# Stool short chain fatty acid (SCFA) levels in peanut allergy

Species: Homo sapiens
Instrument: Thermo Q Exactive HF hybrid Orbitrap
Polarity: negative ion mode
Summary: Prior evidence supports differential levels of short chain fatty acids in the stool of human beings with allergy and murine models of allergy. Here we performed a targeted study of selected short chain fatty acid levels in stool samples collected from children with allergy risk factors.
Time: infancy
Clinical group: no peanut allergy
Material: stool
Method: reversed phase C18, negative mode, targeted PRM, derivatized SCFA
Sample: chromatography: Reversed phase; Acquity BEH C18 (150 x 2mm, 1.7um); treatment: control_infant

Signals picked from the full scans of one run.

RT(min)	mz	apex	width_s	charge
8.72	315.8333	3.8e3	2	-
8.72	341.1428	1.4e4	11	-
8.72	329.1430	8.3e3	6	-
8.72	279.6143	5.0e3	25	-
8.72	465.1537	4.7e3	2	-
8.72	276.9222	3.9e3	4	-
8.73	410.1142	4.2e3	3	-
8.73	230.9087	4.2e3	5	-
8.73	207.8362	1.1e4	32	-
8.73	235.9898	9.5e3	5	-
8.73	337.8888	4.9e3	33	-
8.74	181.9168	4.1e3	4	-
8.74	198.0927	1.3e4	3	-
8.75	312.0863	4.3e3	3	-
8.75	155.9305	3.7e3	7	-
8.77	343.9060	1.5e4	62	-
8.77	213.1128	6.6e3	8	-
8.77	150.9459	4.9e3	32	-
8.77	324.9427	3.8e3	3	-
8.77	279.0850	9.1e3	16	-
8.77	265.9106	2.3e4	61	-
8.77	163.8965	8.9e3	58	-
8.77	488.0997	5.8e3	3	-
8.77	417.9251	4.8e3	19	-
8.77	183.0267	4.4e3	30	-
8.77	342.8249	3.7e3	2	-
8.77	385.8737	3.6e3	6	-
8.78	171.8312	5.3e3	5	-
8.78	257.1030	1.0e4	16	-
8.78	284.9247	4.8e3	27	-
8.78	184.8890	3.7e3	19	-
8.79	357.1743	2.1e4	7	1
8.79	154.9227	1.2e4	62	-
8.79	356.1115	9.9e3	2	-
8.79	235.8612	9.3e3	5	-
8.79	169.8327	1.0e4	31	-
8.79	470.1044	7.7e3	3	-
8.79	157.8715	6.7e3	7	-
8.79	391.8969	4.2e3	54	-
8.79	154.9319	4.1e3	15	-
8.79	322.8931	3.6e3	8	-
8.80	196.9463	1.1e4	3	-
8.80	180.9293	4.9e3	17	-
8.80	438.8739	4.6e3	57	-
8.80	166.9259	5.6e3	8	-
8.80	369.8610	4.7e3	57	-
8.80	185.0061	3.8e3	10	-
8.80	291.8651	3.7e3	7	-
8.80	237.9074	3.6e3	12	-
8.81	171.8312	5.3e3	3	-
8.81	262.8512	4.4e3	27	-
8.81	236.0674	4.5e3	2	-
8.81	263.8894	3.8e3	6	-
8.81	471.2423	9.8e3	2	-
8.81	235.9903	8.8e3	3	-
8.81	174.9964	5.8e3	4	-
8.81	483.1384	4.2e3	2	-
8.82	283.9469	5.1e3	58	-
8.82	365.1465	4.4e3	2	-
8.82	167.1069	4.2e3	13	-
8.82	354.8958	3.7e3	4	-
8.82	342.8249	3.6e3	12	-
8.83	264.8808	1.4e4	4	-
8.83	196.9213	9.6e3	61	-
8.83	233.9663	9.2e3	3	-
8.83	266.8787	9.0e3	4	-
8.83	218.0567	6.4e3	11	-
8.83	327.8593	4.2e3	11	-
8.83	320.8711	3.9e3	14	-
8.83	361.7762	2.2e4	4	-
8.83	240.9026	4.3e3	13	-
8.83	230.9086	3.6e3	4	-
8.84	492.7858	8.9e3	3	-
8.84	396.8846	5.1e3	3	-
8.84	273.9064	4.3e3	2	-
8.84	286.8838	4.0e3	3	-
8.84	181.9732	1.7e4	9	-
8.84	394.8865	1.3e4	2	-
8.84	196.9463	1.2e4	5	-
8.84	494.7837	1.0e4	4	-
8.85	291.8837	7.7e3	59	-
8.85	157.8713	6.2e3	4	-
8.85	367.7688	5.3e3	4	-
8.85	496.7813	5.1e3	3	-
8.85	387.1146	3.7e3	11	-
8.85	365.7712	1.8e4	4	-
8.85	291.8651	3.6e3	9	-
8.86	477.0777	1.5e4	3	-
8.86	257.1394	6.0e3	8	-
8.86	491.0726	1.7e4	3	1
8.86	327.1273	1.5e4	6	1
8.86	343.1221	7.6e3	13	-
8.86	227.9815	4.0e3	8	-
8.87	357.1378	1.9e4	8	-
8.87	292.0940	1.4e4	3	-
8.87	338.0995	6.9e3	3	-
8.87	365.8890	6.2e3	22	-
8.87	181.0862	5.7e3	15	-
8.87	234.0519	4.5e3	4	-
8.87	171.8310	4.1e3	7	-
